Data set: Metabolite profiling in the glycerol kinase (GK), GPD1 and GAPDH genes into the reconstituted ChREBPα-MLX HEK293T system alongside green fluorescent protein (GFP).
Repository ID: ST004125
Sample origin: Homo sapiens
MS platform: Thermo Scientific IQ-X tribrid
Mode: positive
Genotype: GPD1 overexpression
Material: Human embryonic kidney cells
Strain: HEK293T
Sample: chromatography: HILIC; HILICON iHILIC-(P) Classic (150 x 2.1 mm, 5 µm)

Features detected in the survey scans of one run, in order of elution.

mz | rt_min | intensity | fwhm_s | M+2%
132.077 | 6.40 | 4.0e4 | 8 | -
188.103 | 6.40 | 3.8e4 | 6 | -
156.066 | 6.40 | 3.7e4 | 8 | -
79.231 | 6.40 | 3.6e4 | 11 | -
878.069 | 6.40 | 3.5e4 | 11 | -
112.051 | 6.40 | 3.4e4 | 11 | -
873.574 | 6.40 | 3.3e4 | 9 | -
79.673 | 6.40 | 3.3e4 | 9 | -
229.155 | 6.43 | 4.7e5 | 12 | -
244.095 | 6.43 | 3.2e5 | 8 | -
290.117 | 6.43 | 1.3e5 | 6 | -
232.044 | 6.43 | 7.3e4 | 14 | -
325.107 | 6.43 | 5.9e4 | 6 | -
239.106 | 6.43 | 4.2e4 | 9 | -
143.064 | 6.43 | 4.1e4 | 12 | -
130.050 | 6.45 | 6.5e5 | 15 | -
344.135 | 6.45 | 4.9e5 | 9 | -
361.119 | 6.45 | 2.8e5 | 8 | -
136.043 | 6.45 | 2.0e5 | 9 | -
155.011 | 6.45 | 1.9e5 | 8 | -
177.087 | 6.45 | 9.3e4 | 6 | -
234.042 | 6.45 | 3.5e4 | 11 | -
254.070 | 6.48 | 4.8e5 | 6 | -
220.064 | 6.48 | 2.3e5 | 7 | -
220.037 | 6.48 | 2.2e5 | 6 | -
98.984 | 6.48 | 1.8e5 | 6 | -
222.098 | 6.48 | 1.6e5 | 8 | -
388.058 | 6.48 | 1.4e5 | 13 | -
451.205 | 6.48 | 1.2e5 | 5 | -
273.091 | 6.48 | 9.0e4 | 5 | -
240.108 | 6.48 | 8.3e4 | 8 | -
204.098 | 6.50 | 5.4e5 | 4 | -
230.114 | 6.50 | 5.3e5 | 4 | -
173.021 | 6.50 | 4.8e5 | 6 | -
269.040 | 6.50 | 4.3e5 | 6 | -
183.078 | 6.50 | 3.8e5 | 7 | -
410.178 | 6.50 | 3.3e5 | 4 | -
279.119 | 6.50 | 3.3e5 | 10 | -
186.088 | 6.50 | 3.2e5 | 4 | -
190.083 | 6.50 | 3.1e5 | 6 | -
91.054 | 6.50 | 2.5e5 | 6 | -
126.091 | 6.50 | 2.3e5 | 7 | -
187.072 | 6.50 | 1.9e5 | 4 | -
217.119 | 6.50 | 1.8e5 | 6 | -
171.090 | 6.50 | 1.6e5 | 4 | -
234.109 | 6.50 | 1.5e5 | 4 | -
259.129 | 6.50 | 1.3e5 | 9 | -
95.049 | 6.50 | 1.0e5 | 9 | -
135.068 | 6.50 | 9.6e4 | 6 | -
418.069 | 6.53 | 4.2e5 | 6 | -
344.092 | 6.53 | 4.1e5 | 6 | -
183.077 | 6.53 | 2.3e5 | 4 | -
205.005 | 6.53 | 1.5e5 | 4 | -
115.070 | 6.53 | 1.2e5 | 26 | -
84.044 | 6.53 | 9.3e4 | 20 | -
116.144 | 6.53 | 8.6e4 | 10 | -
357.250 | 6.53 | 7.9e4 | 6 | -
258.109 | 6.53 | 7.0e4 | 12 | -
260.197 | 6.53 | 6.7e4 | 4 | -
148.097 | 6.55 | 5.7e5 | 9 | -
227.080 | 6.55 | 5.0e5 | 4 | -
102.091 | 6.55 | 3.9e5 | 10 | -
250.051 | 6.55 | 3.8e5 | 9 | -
221.042 | 6.55 | 2.4e5 | 7 | -
228.038 | 6.55 | 2.4e5 | 6 | -
266.056 | 6.55 | 2.3e5 | 6 | -
162.658 | 6.55 | 1.9e5 | 9 | -
161.570 | 6.55 | 1.7e5 | 9 | -
261.120 | 6.55 | 1.7e5 | 6 | -
117.066 | 6.55 | 1.6e5 | 9 | -
411.108 | 6.55 | 1.1e5 | 6 | -
103.956 | 6.55 | 1.0e5 | 9 | -
167.090 | 6.55 | 9.2e4 | 36 | -
205.068 | 6.58 | 3.2e5 | 6 | -
264.108 | 6.60 | 6.3e5 | 9 | -
224.113 | 6.60 | 4.4e5 | 6 | -
233.059 | 6.60 | 2.3e5 | 6 | -
316.151 | 6.60 | 2.2e5 | 9 | -
304.100 | 6.63 | 3.5e5 | 9 | -
234.098 | 6.63 | 2.7e5 | 6 | -
330.059 | 6.63 | 1.8e5 | 6 | -
196.074 | 6.65 | 2.5e5 | 6 | -
161.038 | 6.65 | 1.3e5 | 7 | -
171.077 | 6.65 | 9.0e4 | 8 | -
403.231 | 6.65 | 8.4e4 | 12 | -
388.129 | 6.68 | 2.4e5 | 7 | -
161.131 | 6.68 | 2.2e5 | 8 | -
87.279 | 6.68 | 1.9e5 | 6 | -
87.280 | 6.68 | 1.7e5 | 6 | -
145.097 | 6.68 | 1.7e5 | 8 | -
101.060 | 6.68 | 1.6e5 | 8 | -
146.585 | 6.68 | 8.2e4 | 8 | -
145.653 | 6.68 | 7.7e4 | 6 | -
253.086 | 6.68 | 7.3e4 | 6 | -
229.097 | 6.68 | 5.7e4 | 6 | -
81.034 | 6.68 | 5.6e4 | 6 | -
123.965 | 6.68 | 4.7e4 | 15 | -
105.954 | 6.68 | 4.4e4 | 14 | -
211.144 | 6.70 | 4.6e5 | 9 | -
146.093 | 6.70 | 4.5e5 | 8 | -
160.126 | 6.70 | 3.7e5 | 6 | -
160.141 | 6.70 | 3.4e5 | 6 | -
204.098 | 6.70 | 2.4e5 | 6 | -
160.144 | 6.70 | 1.3e5 | 6 | -
165.058 | 6.70 | 1.1e5 | 8 | -
323.065 | 6.70 | 1.1e5 | 8 | -
387.074 | 6.70 | 7.7e4 | 6 | -
177.070 | 6.70 | 5.5e4 | 14 | -
371.114 | 6.73 | 6.3e5 | 8 | -
233.150 | 6.73 | 2.0e5 | 8 | -
255.108 | 6.73 | 1.7e5 | 9 | -
260.150 | 6.73 | 1.5e5 | 9 | -
242.054 | 6.73 | 1.4e5 | 8 | -
207.627 | 6.73 | 1.2e5 | 11 | -
375.225 | 6.73 | 9.3e4 | 8 | -
169.097 | 6.73 | 7.2e4 | 15 | -
207.077 | 6.73 | 6.6e4 | 5 | -
148.061 | 6.73 | 5.9e4 | 17 | -
221.643 | 6.73 | 4.6e4 | 6 | -
123.079 | 6.73 | 3.9e4 | 20 | -
219.098 | 6.75 | 3.8e5 | 20 | -
277.090 | 6.75 | 3.3e5 | 9 | -
298.115 | 6.75 | 9.2e4 | 9 | -
145.050 | 6.75 | 4.1e4 | 9 | -
130.086 | 6.78 | 2.9e5 | 11 | -
118.091 | 6.78 | 2.7e5 | 5 | -
131.045 | 6.78 | 2.2e5 | 8 | -
163.072 | 6.78 | 1.6e5 | 8 | -
82.065 | 6.78 | 7.9e4 | 6 | -
210.089 | 6.78 | 6.6e4 | 8 | -
365.175 | 6.78 | 6.5e4 | 8 | -
123.040 | 6.78 | 5.7e4 | 15 | -
145.061 | 6.78 | 5.2e4 | 11 | -
106.050 | 6.78 | 4.8e4 | 11 | -
200.049 | 6.78 | 4.2e4 | 11 | -
357.214 | 6.80 | 4.7e5 | 9 | -
112.076 | 6.80 | 4.3e5 | 9 | -
143.082 | 6.80 | 3.1e5 | 8 | -
86.060 | 6.80 | 3.0e5 | 17 | -
197.090 | 6.80 | 3.0e5 | 8 | -
332.076 | 6.80 | 2.9e5 | 8 | -
397.257 | 6.80 | 2.5e5 | 12 | -
129.102 | 6.80 | 2.1e5 | 8 | -
269.081 | 6.80 | 2.0e5 | 8 | -
864.384 | 6.80 | 1.1e5 | 8 | -
119.083 | 6.80 | 1.1e5 | 6 | -
84.081 | 6.80 | 1.0e5 | 14 | -
332.146 | 6.80 | 1.0e5 | 8 | -
198.209 | 6.80 | 9.6e4 | 21 | -
371.316 | 6.80 | 8.8e4 | 18 | -
306.264 | 6.80 | 7.9e4 | 14 | -
239.139 | 6.80 | 7.2e4 | 15 | -
115.123 | 6.80 | 7.0e4 | 17 | -
218.139 | 6.80 | 6.7e4 | 9 | -
158.081 | 6.80 | 6.5e4 | 9 | -
176.105 | 6.80 | 6.4e4 | 6 | -
215.062 | 6.80 | 5.7e4 | 6 | -
120.102 | 6.80 | 5.5e4 | 8 | -
226.144 | 6.80 | 5.5e4 | 9 | -
151.097 | 6.80 | 5.0e4 | 15 | -
146.027 | 6.80 | 4.6e4 | 11 | -
205.097 | 6.80 | 4.5e4 | 9 | -
186.076 | 6.80 | 4.4e4 | 11 | -
186.124 | 6.80 | 4.2e4 | 9 | -
302.135 | 6.80 | 3.9e4 | 11 | -
127.087 | 6.80 | 3.8e4 | 11 | -
113.108 | 6.80 | 3.8e4 | 9 | -
152.071 | 6.80 | 3.7e4 | 12 | -
128.144 | 6.80 | 3.4e4 | 12 | -
231.098 | 6.83 | 6.3e5 | 11 | -
290.135 | 6.83 | 6.1e5 | 8 | -
122.081 | 6.83 | 5.1e5 | 6 | -
250.051 | 6.83 | 5.0e5 | 8 | -
385.220 | 6.83 | 4.8e5 | 8 | -
180.087 | 6.83 | 4.0e5 | 12 | -
216.087 | 6.83 | 3.9e5 | 11 | -
235.075 | 6.83 | 3.7e5 | 6 | -
298.097 | 6.83 | 3.6e5 | 14 | -
132.077 | 6.83 | 3.6e5 | 8 | -
83.060 | 6.83 | 3.4e5 | 27 | -
266.056 | 6.83 | 3.3e5 | 8 | -
286.140 | 6.83 | 3.0e5 | 6 | -
190.108 | 6.83 | 2.9e5 | 9 | -
293.081 | 6.83 | 2.9e5 | 6 | -
342.167 | 6.83 | 2.9e5 | 8 | -
218.114 | 6.83 | 2.7e5 | 15 | -
88.112 | 6.83 | 2.6e5 | 41 | -
245.114 | 6.83 | 2.5e5 | 9 | -
144.066 | 6.83 | 2.4e5 | 46 | -
168.066 | 6.83 | 2.4e5 | 14 | -
123.055 | 6.83 | 2.4e5 | 26 | -
288.203 | 6.83 | 2.4e5 | 6 | -
289.238 | 6.83 | 2.3e5 | 26 | -
134.027 | 6.83 | 2.3e5 | 6 | -
371.241 | 6.83 | 2.2e5 | 6 | -
194.118 | 6.83 | 2.1e5 | 21 | -
74.097 | 6.83 | 2.1e5 | 15 | -
99.055 | 6.83 | 2.1e5 | 18 | -
150.055 | 6.83 | 2.0e5 | 9 | -
333.052 | 6.83 | 2.0e5 | 6 | -
